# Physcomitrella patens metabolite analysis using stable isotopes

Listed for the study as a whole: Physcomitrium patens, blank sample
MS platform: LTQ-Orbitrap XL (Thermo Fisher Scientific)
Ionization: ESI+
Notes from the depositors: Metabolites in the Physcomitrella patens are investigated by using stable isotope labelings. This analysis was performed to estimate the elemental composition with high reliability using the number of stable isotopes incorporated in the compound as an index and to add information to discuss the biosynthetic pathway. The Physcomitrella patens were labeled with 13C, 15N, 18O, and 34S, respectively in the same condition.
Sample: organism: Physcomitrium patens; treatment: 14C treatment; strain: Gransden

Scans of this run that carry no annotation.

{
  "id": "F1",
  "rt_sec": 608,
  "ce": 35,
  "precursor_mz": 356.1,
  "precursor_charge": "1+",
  "mz": [177.2, 194.0, 268.1, 338.0, 338.8],
  "h": [481, 40, 35, 163, 1000]
}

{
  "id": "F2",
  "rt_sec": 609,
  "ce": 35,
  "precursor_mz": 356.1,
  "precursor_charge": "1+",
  "mz": [177.1, 178.1, 179.1, 339.0, 340.2, 340.8],
  "h": [161, 198, 113, 31, 307, 1000]
}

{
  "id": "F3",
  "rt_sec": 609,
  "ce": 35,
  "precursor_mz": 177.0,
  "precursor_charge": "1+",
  "mz": [95.1, 129.1, 133.0, 141.0, 149.1, 159.1],
  "h": [66, 80, 93, 1000, 40, 41]
}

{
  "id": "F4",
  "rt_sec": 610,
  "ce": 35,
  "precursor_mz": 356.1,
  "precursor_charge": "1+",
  "mz": [177.1, 178.1, 338.0, 338.8, 339.8],
  "h": [446, 175, 139, 1000, 759]
}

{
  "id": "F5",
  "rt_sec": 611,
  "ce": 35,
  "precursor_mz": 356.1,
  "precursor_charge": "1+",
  "mz": [177.1, 337.9, 338.7],
  "h": [457, 220, 1000]
}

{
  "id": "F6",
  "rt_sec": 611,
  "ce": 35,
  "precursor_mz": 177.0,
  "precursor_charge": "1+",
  "mz": [95.0, 129.0, 141.0],
  "h": [43, 50, 1000]
}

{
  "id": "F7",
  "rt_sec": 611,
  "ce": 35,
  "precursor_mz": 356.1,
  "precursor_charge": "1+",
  "mz": [177.1, 178.1, 179.1, 277.1, 339.4, 340.0, 340.7],
  "h": [163, 199, 101, 32, 68, 106, 1000]
}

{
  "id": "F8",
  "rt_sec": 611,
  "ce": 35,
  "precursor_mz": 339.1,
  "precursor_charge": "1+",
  "mz": [141.0, 163.0, 177.0, 210.1, 217.2, 280.4, 293.1, 295.1, 302.8, 321.1],
  "h": [60, 62, 1000, 122, 217, 101, 43, 39, 39, 100]
}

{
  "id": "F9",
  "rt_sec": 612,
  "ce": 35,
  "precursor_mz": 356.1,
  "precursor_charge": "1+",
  "mz": [177.1, 178.2, 338.2, 338.9, 339.8],
  "h": [550, 171, 329, 1000, 921]
}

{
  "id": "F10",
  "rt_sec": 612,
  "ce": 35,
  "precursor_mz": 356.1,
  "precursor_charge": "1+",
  "mz": [177.1, 337.5, 338.2, 338.8],
  "h": [522, 64, 228, 1000]
}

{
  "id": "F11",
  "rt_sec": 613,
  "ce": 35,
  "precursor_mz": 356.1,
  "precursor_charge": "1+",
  "mz": [177.1, 178.0, 179.1, 339.6, 340.7],
  "h": [127, 162, 91, 67, 1000]
}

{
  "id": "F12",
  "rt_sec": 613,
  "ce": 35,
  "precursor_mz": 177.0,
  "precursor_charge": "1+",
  "mz": [95.0, 129.0, 132.9, 141.0, 149.0, 158.9],
  "h": [69, 70, 107, 1000, 49, 69]
}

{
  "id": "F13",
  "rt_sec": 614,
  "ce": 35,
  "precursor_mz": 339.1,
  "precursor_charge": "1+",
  "mz": [177.0, 178.0, 194.2, 210.1, 218.1, 280.3, 281.4, 294.1, 295.3, 299.0, 303.9, 321.9, 323.1, 325.1],
  "h": [1000, 906, 160, 121, 279, 285, 120, 187, 191, 114, 230, 413, 111, 190]
}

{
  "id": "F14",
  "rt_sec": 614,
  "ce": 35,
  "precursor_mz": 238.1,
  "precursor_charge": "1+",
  "mz": [202.1, 203.1, 220.1, 221.1, 223.0],
  "h": [264, 84, 1000, 360, 69]
}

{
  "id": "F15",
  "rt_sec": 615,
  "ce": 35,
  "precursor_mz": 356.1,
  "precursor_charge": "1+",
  "mz": [177.1, 178.1, 338.7, 339.7],
  "h": [233, 174, 54, 1000]
}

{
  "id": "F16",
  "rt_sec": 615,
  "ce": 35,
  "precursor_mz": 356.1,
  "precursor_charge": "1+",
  "mz": [177.1, 194.1, 337.5, 338.7],
  "h": [393, 74, 50, 1000]
}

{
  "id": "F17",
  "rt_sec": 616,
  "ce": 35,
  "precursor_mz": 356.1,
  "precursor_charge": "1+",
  "mz": [177.0, 178.1, 179.1, 194.1, 316.8, 340.1, 340.8],
  "h": [213, 305, 126, 31, 33, 455, 1000]
}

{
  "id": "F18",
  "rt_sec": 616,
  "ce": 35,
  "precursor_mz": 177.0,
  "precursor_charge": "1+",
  "mz": [95.1, 129.1, 131.0, 132.9, 141.0, 148.9, 159.0],
  "h": [69, 78, 33, 461, 1000, 172, 118]
}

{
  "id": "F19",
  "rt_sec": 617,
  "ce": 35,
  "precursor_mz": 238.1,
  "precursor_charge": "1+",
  "mz": [120.1, 202.1, 203.1, 219.2, 220.1, 221.1, 222.3, 223.0],
  "h": [30, 263, 107, 97, 1000, 447, 63, 186]
}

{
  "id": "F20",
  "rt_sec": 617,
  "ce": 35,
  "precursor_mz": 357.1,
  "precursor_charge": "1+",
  "mz": [177.1, 178.1, 194.2, 195.1, 268.9, 312.2, 338.2, 339.1, 339.8, 340.9],
  "h": [274, 232, 57, 38, 38, 51, 42, 360, 1000, 45]
}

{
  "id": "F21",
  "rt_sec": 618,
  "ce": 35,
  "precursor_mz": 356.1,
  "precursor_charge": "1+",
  "mz": [177.0, 194.1, 268.0, 337.3, 338.1, 338.8],
  "h": [464, 145, 48, 46, 249, 1000]
}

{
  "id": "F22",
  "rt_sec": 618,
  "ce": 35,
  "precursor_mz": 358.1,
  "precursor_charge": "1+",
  "mz": [177.1, 178.1, 179.1, 312.1, 323.0, 339.8, 340.8],
  "h": [150, 175, 116, 38, 36, 239, 1000]
}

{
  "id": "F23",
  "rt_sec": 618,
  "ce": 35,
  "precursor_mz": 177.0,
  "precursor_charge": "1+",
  "mz": [95.1, 129.1, 131.1, 132.9, 134.1, 135.0, 136.0, 141.1, 149.0, 159.0],
  "h": [60, 79, 57, 1000, 39, 48, 49, 966, 385, 196]
}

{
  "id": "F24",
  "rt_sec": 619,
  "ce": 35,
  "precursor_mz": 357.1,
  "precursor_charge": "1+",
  "mz": [177.1, 178.1, 194.1, 312.1, 338.8, 339.9, 340.9],
  "h": [377, 125, 122, 31, 1000, 476, 59]
}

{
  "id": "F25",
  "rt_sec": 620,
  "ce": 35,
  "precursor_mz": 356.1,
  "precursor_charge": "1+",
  "mz": [177.1, 194.2, 268.2, 310.1, 314.9, 337.0, 337.9, 338.8],
  "h": [393, 242, 115, 47, 36, 30, 104, 1000]
}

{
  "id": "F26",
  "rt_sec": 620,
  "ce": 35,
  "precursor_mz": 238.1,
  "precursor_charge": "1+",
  "mz": [192.1, 197.1, 202.0, 220.0, 221.1, 222.2, 223.0],
  "h": [31, 35, 196, 1000, 52, 88, 431]
}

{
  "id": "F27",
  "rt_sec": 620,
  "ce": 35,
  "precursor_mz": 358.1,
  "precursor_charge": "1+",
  "mz": [177.1, 178.2, 179.2, 194.1, 195.1, 196.1, 295.1, 312.0, 313.1, 316.9, 320.1, 323.1, 340.1, 341.0],
  "h": [143, 196, 89, 65, 77, 78, 40, 33, 71, 52, 31, 46, 568, 1000]
}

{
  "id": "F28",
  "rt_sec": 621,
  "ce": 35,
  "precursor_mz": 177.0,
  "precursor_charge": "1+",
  "mz": [129.0, 131.1, 133.0, 134.1, 135.1, 136.1, 141.0, 149.0, 159.0],
  "h": [37, 72, 1000, 41, 41, 67, 563, 355, 167]
}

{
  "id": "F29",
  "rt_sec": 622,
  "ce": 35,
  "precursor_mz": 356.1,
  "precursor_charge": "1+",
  "mz": [177.0, 194.2, 267.0, 268.1, 309.0, 310.0, 310.9, 314.1, 314.9, 337.1, 338.1, 338.8, 340.0, 341.1],
  "h": [409, 260, 285, 47, 51, 175, 65, 61, 49, 102, 273, 1000, 130, 46]
}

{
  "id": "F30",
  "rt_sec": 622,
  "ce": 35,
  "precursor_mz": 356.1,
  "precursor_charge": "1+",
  "mz": [177.1, 178.2, 194.1, 195.2, 267.2, 269.1, 311.1, 312.2, 315.7, 321.1, 324.9, 339.2, 340.0, 341.1],
  "h": [343, 288, 229, 116, 52, 165, 85, 199, 79, 61, 44, 1000, 978, 176]
}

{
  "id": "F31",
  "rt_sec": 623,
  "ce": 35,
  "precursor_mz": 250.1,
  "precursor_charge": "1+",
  "mz": [209.1, 226.8, 232.0, 234.1, 235.0],
  "h": [1000, 248, 112, 92, 180]
}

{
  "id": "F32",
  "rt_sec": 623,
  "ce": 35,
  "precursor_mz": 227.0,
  "mz": [153.1, 155.0, 167.2, 169.1, 170.2, 181.0, 185.9, 191.3, 195.0, 199.2, 209.0, 209.9, 211.1, 226.8],
  "h": [32, 183, 31, 101, 43, 46, 163, 82, 47, 48, 1000, 37, 68, 60]
}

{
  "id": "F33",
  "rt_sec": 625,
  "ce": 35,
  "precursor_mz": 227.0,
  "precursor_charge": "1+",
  "mz": [155.0, 169.2, 181.1, 186.0, 191.2, 195.2, 199.1, 209.0, 210.0, 211.1, 217.7, 226.9],
  "h": [190, 107, 51, 121, 64, 35, 97, 1000, 74, 86, 45, 90]
}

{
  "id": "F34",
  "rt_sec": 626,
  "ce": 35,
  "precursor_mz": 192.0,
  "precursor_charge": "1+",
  "mz": [174.1, 177.0],
  "h": [33, 1000]
}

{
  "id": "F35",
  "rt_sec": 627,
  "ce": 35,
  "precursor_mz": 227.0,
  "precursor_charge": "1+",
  "mz": [155.0, 169.2, 181.2, 183.2, 185.2, 186.1, 191.3, 198.0, 199.0, 209.0, 210.1, 211.0, 218.1, 227.0],
  "h": [193, 96, 41, 48, 44, 120, 61, 43, 165, 1000, 59, 108, 39, 61]
}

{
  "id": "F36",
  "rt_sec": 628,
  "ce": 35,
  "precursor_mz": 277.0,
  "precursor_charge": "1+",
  "mz": [147.1, 148.2, 190.0, 200.2, 201.1, 204.9, 221.2, 235.1, 236.0, 245.1, 259.0],
  "h": [44, 33, 31, 46, 86, 1000, 32, 68, 92, 48, 101]
}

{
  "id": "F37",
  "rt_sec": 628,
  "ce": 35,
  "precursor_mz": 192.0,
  "mz": [174.1, 176.9],
  "h": [38, 1000]
}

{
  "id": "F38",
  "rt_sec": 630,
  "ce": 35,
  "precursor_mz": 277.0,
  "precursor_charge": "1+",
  "mz": [200.1, 201.2, 204.9, 221.1, 231.2, 235.7, 245.2, 259.0],
  "h": [37, 64, 1000, 50, 34, 167, 47, 161]
}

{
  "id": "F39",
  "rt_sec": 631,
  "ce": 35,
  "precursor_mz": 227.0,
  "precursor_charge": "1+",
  "mz": [155.0, 169.2, 183.2, 185.2, 186.0, 191.2, 195.2, 198.1, 199.1, 206.4, 209.0, 210.3, 211.1, 227.0],
  "h": [263, 76, 37, 86, 107, 58, 31, 37, 187, 51, 1000, 46, 83, 76]
}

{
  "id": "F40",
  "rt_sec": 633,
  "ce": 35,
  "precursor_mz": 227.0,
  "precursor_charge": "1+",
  "mz": [135.3, 155.0, 169.1, 181.1, 186.0, 191.3, 197.1, 199.0, 207.0, 209.0, 210.0, 211.2, 227.0],
  "h": [32, 194, 89, 48, 132, 101, 37, 143, 39, 1000, 53, 83, 133]
}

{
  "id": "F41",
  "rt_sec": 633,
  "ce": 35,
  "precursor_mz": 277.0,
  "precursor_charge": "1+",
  "mz": [200.2, 201.1, 205.0, 221.2, 235.4, 236.1, 245.1, 259.1],
  "h": [36, 92, 1000, 61, 51, 80, 44, 124]
}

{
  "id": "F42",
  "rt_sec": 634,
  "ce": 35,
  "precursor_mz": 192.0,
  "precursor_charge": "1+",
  "mz": [177.1],
  "h": [1000]
}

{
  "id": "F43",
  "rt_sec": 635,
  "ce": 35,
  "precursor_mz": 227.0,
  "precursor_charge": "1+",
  "mz": [154.8, 169.2, 171.1, 181.3, 186.0, 191.2, 199.1, 209.0, 210.0, 211.1, 226.9],
  "h": [176, 63, 38, 50, 58, 75, 89, 1000, 57, 74, 115]
}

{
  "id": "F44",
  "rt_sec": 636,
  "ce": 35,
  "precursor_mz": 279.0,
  "mz": [149.2, 167.1, 193.1, 201.2, 204.9, 207.0, 221.2, 233.0, 235.1, 237.3, 238.0, 251.3, 255.3, 260.9],
  "h": [103, 120, 71, 133, 626, 115, 53, 71, 71, 110, 1000, 48, 98, 332]
}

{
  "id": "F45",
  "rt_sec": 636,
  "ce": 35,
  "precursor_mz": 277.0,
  "mz": [186.4, 200.1, 201.2, 205.0, 214.2, 221.2, 231.0, 235.3, 236.0, 245.1, 258.9],
  "h": [31, 49, 61, 1000, 41, 58, 45, 74, 95, 43, 152]
}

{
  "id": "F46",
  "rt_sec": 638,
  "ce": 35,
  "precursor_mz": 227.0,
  "mz": [155.0, 169.2, 171.1, 181.1, 185.3, 186.1, 191.0, 199.2, 206.2, 209.0, 210.0, 211.1, 214.9, 226.7],
  "h": [191, 66, 52, 66, 43, 92, 50, 58, 41, 1000, 45, 72, 56, 115]
}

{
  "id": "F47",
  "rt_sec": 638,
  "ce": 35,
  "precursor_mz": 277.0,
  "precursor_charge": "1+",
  "mz": [148.1, 201.1, 205.0, 221.3, 235.4, 236.1, 245.2, 259.0],
  "h": [34, 115, 1000, 47, 75, 110, 63, 129]
}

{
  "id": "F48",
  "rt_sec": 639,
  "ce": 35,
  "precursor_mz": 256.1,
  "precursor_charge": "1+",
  "mz": [97.2, 99.1, 114.1, 155.1, 174.2, 210.0, 211.2, 212.2, 215.0, 238.1, 239.2, 256.0],
  "h": [141, 84, 294, 1000, 40, 37, 42, 86, 115, 133, 34, 39]
}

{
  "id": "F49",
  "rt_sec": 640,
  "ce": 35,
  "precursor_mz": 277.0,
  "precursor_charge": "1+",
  "mz": [200.1, 201.2, 205.0, 221.2, 235.4, 236.1, 245.2, 259.0],
  "h": [38, 71, 1000, 48, 79, 107, 40, 108]
}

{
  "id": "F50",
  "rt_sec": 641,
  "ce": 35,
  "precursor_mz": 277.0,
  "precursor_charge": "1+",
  "mz": [149.1, 167.1, 201.2, 204.9, 207.0, 221.1, 233.0, 235.1, 237.3, 238.0, 255.7, 260.4, 261.1, 263.9],
  "h": [259, 159, 124, 681, 148, 76, 78, 116, 129, 1000, 92, 79, 303, 69]
}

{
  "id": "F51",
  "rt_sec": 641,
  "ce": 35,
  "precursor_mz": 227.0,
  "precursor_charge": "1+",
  "mz": [155.0, 167.4, 169.2, 181.4, 185.2, 186.0, 191.2, 195.0, 199.2, 206.1, 209.0, 209.9, 211.0, 227.0],
  "h": [207, 31, 117, 31, 32, 89, 65, 32, 34, 41, 1000, 49, 78, 55]
}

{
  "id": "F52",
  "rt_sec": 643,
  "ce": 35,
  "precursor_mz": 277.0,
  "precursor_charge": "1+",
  "mz": [201.2, 204.9, 221.2, 231.0, 235.1, 235.9, 245.1, 259.0],
  "h": [47, 1000, 52, 44, 46, 101, 40, 79]
}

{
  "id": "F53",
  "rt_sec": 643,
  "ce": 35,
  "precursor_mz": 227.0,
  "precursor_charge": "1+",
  "mz": [155.0, 169.2, 181.1, 184.4, 186.0, 191.2, 198.9, 206.2, 209.0, 209.9, 211.0, 217.8, 226.7],
  "h": [219, 104, 44, 31, 128, 146, 71, 37, 1000, 69, 149, 30, 120]
}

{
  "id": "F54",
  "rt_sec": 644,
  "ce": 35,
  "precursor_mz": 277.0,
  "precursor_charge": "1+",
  "mz": [149.1, 167.0, 193.1, 201.2, 205.0, 207.1, 221.1, 235.1, 237.9, 243.2, 255.6, 261.0, 262.0, 270.5],
  "h": [197, 117, 100, 113, 638, 126, 49, 136, 1000, 53, 77, 421, 41, 62]
}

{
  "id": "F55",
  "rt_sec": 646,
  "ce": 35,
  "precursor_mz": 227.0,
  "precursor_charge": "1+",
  "mz": [135.2, 154.9, 181.0, 183.0, 185.9, 191.2, 197.7, 199.2, 209.0, 209.9, 210.9, 212.2, 226.9],
  "h": [52, 217, 32, 52, 106, 73, 31, 35, 1000, 35, 75, 35, 139]
}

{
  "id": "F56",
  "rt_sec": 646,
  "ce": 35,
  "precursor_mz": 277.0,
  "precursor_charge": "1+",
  "mz": [187.2, 200.2, 201.3, 205.0, 221.2, 235.4, 236.0, 244.7, 245.4, 253.6, 258.9],
  "h": [35, 31, 58, 1000, 38, 45, 94, 34, 36, 32, 85]
}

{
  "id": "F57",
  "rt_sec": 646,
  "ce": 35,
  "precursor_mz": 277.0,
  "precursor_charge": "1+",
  "mz": [131.2, 149.1, 167.1, 193.1, 201.0, 205.0, 207.0, 221.1, 233.1, 235.1, 237.9, 255.6, 260.9, 270.4],
  "h": [38, 156, 64, 60, 78, 678, 145, 66, 70, 85, 1000, 107, 227, 107]
}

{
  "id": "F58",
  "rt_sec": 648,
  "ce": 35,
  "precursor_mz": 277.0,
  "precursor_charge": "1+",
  "mz": [187.1, 201.3, 204.9, 221.1, 235.3, 236.0, 245.1, 259.0],
  "h": [45, 73, 1000, 45, 61, 74, 31, 101]
}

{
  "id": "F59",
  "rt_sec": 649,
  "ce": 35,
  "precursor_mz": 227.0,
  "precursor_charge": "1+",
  "mz": [155.0, 169.1, 171.2, 181.1, 182.9, 186.0, 191.3, 197.1, 199.0, 209.0, 210.0, 211.0, 211.9, 227.1],
  "h": [206, 77, 44, 57, 56, 101, 60, 36, 55, 1000, 56, 86, 40, 93]
}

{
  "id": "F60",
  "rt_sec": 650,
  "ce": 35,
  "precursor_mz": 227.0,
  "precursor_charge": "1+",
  "mz": [134.2, 155.1, 169.2, 171.2, 181.1, 185.0, 186.0, 191.2, 198.9, 209.1, 210.0, 210.9, 217.9, 227.0],
  "h": [36, 156, 97, 35, 84, 36, 156, 69, 57, 1000, 62, 82, 43, 102]
}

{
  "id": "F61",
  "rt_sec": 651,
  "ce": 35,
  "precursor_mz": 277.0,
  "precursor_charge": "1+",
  "mz": [169.1, 186.1, 187.1, 201.2, 204.9, 221.1, 235.2, 235.9, 245.1, 258.9],
  "h": [33, 31, 60, 100, 1000, 39, 68, 122, 59, 116]
}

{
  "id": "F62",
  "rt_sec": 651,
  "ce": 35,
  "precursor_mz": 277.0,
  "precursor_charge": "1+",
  "mz": [130.1, 149.1, 167.0, 193.0, 201.2, 204.4, 205.0, 207.0, 235.1, 237.4, 238.0, 247.5, 260.9, 270.4],
  "h": [158, 237, 134, 81, 96, 124, 503, 167, 135, 159, 1000, 115, 389, 151]
}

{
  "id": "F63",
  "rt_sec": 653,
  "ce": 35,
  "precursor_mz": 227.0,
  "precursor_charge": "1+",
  "mz": [109.2, 155.0, 169.0, 181.1, 185.1, 186.1, 191.2, 209.0, 210.2, 211.0, 218.0, 227.0],
  "h": [37, 135, 77, 42, 52, 109, 63, 1000, 61, 103, 46, 69]
}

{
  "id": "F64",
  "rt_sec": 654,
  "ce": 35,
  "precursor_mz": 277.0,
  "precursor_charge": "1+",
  "mz": [148.3, 186.1, 187.1, 200.1, 201.2, 205.0, 221.1, 231.0, 235.3, 236.0, 245.2, 259.2],
  "h": [37, 58, 81, 37, 101, 1000, 62, 30, 56, 98, 52, 102]
}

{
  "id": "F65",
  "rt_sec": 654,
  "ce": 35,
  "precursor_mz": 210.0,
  "mz": [130.2, 169.0, 175.0, 191.9, 193.0, 194.1, 209.9],
  "h": [34, 79, 83, 647, 1000, 396, 73]
}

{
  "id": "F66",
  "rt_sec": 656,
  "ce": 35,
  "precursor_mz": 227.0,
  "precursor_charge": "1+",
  "mz": [155.1, 157.1, 169.1, 181.1, 185.9, 191.0, 199.2, 206.0, 209.0, 210.1, 211.0, 212.0, 227.0],
  "h": [137, 31, 92, 49, 175, 44, 50, 38, 1000, 34, 119, 45, 94]
}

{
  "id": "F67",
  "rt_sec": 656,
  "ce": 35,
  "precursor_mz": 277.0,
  "mz": [168.2, 186.1, 187.2, 190.0, 200.5, 201.2, 205.0, 221.3, 235.3, 236.0, 245.1, 259.1],
  "h": [34, 45, 52, 32, 33, 89, 1000, 57, 97, 93, 38, 60]
}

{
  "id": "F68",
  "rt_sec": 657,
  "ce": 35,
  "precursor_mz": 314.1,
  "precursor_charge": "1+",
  "mz": [117.1, 135.0, 267.9, 273.0, 277.7, 278.8, 286.0, 290.7, 295.1, 295.8, 296.7],
  "h": [79, 1000, 44, 215, 31, 314, 150, 36, 56, 295, 984]
}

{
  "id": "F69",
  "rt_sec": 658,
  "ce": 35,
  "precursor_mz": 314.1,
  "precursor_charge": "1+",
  "mz": [117.1, 135.0, 268.0, 269.2, 272.1, 272.9, 274.0, 278.8, 285.1, 286.2, 295.2, 296.1, 296.8, 297.9],
  "h": [86, 1000, 40, 57, 81, 161, 42, 214, 37, 57, 138, 347, 812, 87]
}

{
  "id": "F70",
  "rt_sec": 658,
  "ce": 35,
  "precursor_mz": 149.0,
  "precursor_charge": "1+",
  "mz": [121.1, 131.1, 133.0],
  "h": [47, 49, 1000]
}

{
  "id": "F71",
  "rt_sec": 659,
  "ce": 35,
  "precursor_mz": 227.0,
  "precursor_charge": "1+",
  "mz": [155.1, 169.2, 181.0, 185.0, 185.9, 191.2, 195.1, 199.1, 206.3, 209.0, 210.1, 211.1, 226.9],
  "h": [228, 50, 59, 34, 181, 95, 41, 71, 75, 1000, 53, 104, 84]
}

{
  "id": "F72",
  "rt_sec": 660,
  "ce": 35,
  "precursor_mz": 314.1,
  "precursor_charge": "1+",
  "mz": [117.1, 135.1, 269.1, 272.1, 272.9, 273.9, 278.3, 279.0, 286.1, 295.1, 296.1, 296.8, 298.0],
  "h": [90, 1000, 32, 67, 100, 55, 81, 129, 38, 99, 218, 698, 45]
}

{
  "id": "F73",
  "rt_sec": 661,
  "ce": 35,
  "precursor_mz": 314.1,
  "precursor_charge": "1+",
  "mz": [117.2, 135.1, 136.1, 256.3, 268.7, 270.0, 273.1, 274.0, 279.9, 291.8, 297.1, 297.9, 298.5, 305.8],
  "h": [62, 1000, 139, 38, 68, 36, 32, 175, 377, 63, 804, 840, 31, 40]
}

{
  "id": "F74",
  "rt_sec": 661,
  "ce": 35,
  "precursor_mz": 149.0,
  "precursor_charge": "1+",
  "mz": [107.2, 121.2, 131.0, 133.0],
  "h": [40, 58, 58, 1000]
}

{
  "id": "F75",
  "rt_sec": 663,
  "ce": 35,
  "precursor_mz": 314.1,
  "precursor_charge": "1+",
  "mz": [117.0, 135.1, 268.2, 272.0, 272.9, 278.2, 278.9, 285.0, 286.1, 295.3, 296.2, 296.8, 297.8],
  "h": [104, 1000, 35, 55, 85, 54, 173, 31, 43, 119, 253, 757, 48]
}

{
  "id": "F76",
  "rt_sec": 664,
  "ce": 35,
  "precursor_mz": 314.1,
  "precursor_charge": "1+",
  "mz": [116.9, 135.0, 136.1, 269.0, 274.0, 279.8, 287.1, 294.6, 296.4, 297.6],
  "h": [48, 711, 116, 34, 167, 146, 42, 30, 92, 1000]
}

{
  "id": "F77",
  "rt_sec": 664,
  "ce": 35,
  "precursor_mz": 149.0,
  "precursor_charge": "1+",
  "mz": [107.1, 121.1, 131.1, 133.0],
  "h": [41, 67, 72, 1000]
}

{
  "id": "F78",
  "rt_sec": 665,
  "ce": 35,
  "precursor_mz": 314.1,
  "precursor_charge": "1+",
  "mz": [117.0, 135.0, 268.1, 269.1, 271.8, 273.0, 274.0, 278.4, 279.1, 286.1, 295.0, 296.0, 296.8, 297.9],
  "h": [68, 1000, 37, 58, 67, 119, 48, 64, 188, 45, 81, 249, 866, 59]
}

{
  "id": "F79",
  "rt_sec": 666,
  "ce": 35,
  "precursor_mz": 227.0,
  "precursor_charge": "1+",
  "mz": [155.0, 169.2, 183.1, 185.3, 186.1, 191.1, 195.1, 206.3, 209.0, 209.9, 211.0, 218.1, 226.7],
  "h": [134, 73, 60, 47, 97, 77, 39, 58, 1000, 41, 103, 36, 92]
}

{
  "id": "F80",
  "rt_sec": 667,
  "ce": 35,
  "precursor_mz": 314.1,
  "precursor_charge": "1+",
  "mz": [117.1, 135.0, 136.2, 159.1, 241.4, 255.0, 269.1, 270.2, 274.0, 279.7, 287.0, 296.8, 297.8, 300.0],
  "h": [94, 932, 150, 49, 46, 47, 89, 45, 308, 449, 97, 509, 1000, 41]
}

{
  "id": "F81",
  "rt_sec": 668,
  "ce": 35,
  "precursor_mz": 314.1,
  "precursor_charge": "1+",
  "mz": [117.0, 135.0, 268.2, 269.1, 271.9, 272.8, 274.0, 278.7, 285.1, 286.1, 295.0, 296.0, 296.9, 298.0],
  "h": [81, 1000, 67, 64, 92, 139, 68, 237, 55, 76, 172, 334, 945, 63]
}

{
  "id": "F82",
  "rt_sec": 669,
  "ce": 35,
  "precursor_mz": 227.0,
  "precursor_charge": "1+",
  "mz": [84.2, 155.1, 169.0, 170.1, 181.3, 185.2, 186.1, 191.1, 199.3, 209.0, 210.0, 211.0, 212.0, 227.1],
  "h": [32, 199, 59, 33, 32, 34, 100, 71, 45, 1000, 47, 67, 45, 114]
}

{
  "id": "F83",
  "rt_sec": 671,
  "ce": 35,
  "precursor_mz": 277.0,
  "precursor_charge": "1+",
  "mz": [187.1, 200.2, 201.1, 204.9, 221.1, 231.1, 235.2, 236.0, 245.3, 259.0],
  "h": [31, 33, 77, 1000, 32, 37, 59, 104, 44, 110]
}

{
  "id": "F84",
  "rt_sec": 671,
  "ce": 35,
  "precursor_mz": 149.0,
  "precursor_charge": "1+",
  "mz": [121.1, 131.1, 133.0],
  "h": [48, 56, 1000]
}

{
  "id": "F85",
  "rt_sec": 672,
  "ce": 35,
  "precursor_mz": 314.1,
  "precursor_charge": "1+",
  "mz": [114.1, 117.0, 135.1, 241.9, 268.0, 269.1, 270.3, 272.8, 278.8, 286.2, 290.9, 296.0, 296.9, 314.1],
  "h": [145, 163, 1000, 83, 97, 152, 107, 556, 346, 232, 83, 904, 809, 76]
}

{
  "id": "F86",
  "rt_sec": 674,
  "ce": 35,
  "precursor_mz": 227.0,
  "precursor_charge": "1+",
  "mz": [154.9, 169.1, 182.8, 185.1, 186.0, 191.4, 195.1, 199.0, 209.1, 210.2, 211.1, 212.1, 227.1],
  "h": [237, 50, 60, 41, 154, 61, 75, 58, 1000, 52, 103, 40, 91]
}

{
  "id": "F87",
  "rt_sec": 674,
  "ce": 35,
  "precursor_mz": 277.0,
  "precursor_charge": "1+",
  "mz": [148.1, 201.2, 205.0, 221.2, 233.1, 235.3, 236.1, 245.2, 259.1],
  "h": [35, 61, 1000, 54, 31, 91, 84, 30, 86]
}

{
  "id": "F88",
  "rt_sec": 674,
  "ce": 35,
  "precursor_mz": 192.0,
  "mz": [177.0],
  "h": [1000]
}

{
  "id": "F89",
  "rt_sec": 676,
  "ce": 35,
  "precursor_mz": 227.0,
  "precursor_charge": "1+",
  "mz": [155.0, 169.1, 181.1, 184.7, 186.0, 191.3, 209.0, 210.1, 211.0, 215.2, 226.9],
  "h": [189, 69, 40, 40, 141, 51, 1000, 46, 106, 32, 103]
}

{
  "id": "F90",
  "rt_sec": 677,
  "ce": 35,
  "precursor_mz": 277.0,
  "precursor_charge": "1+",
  "mz": [201.3, 205.0, 221.2, 235.4, 236.1, 258.9],
  "h": [36, 1000, 32, 58, 80, 64]
}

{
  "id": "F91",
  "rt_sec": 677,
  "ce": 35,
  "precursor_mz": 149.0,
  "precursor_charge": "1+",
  "mz": [121.0, 131.1, 133.0],
  "h": [70, 55, 1000]
}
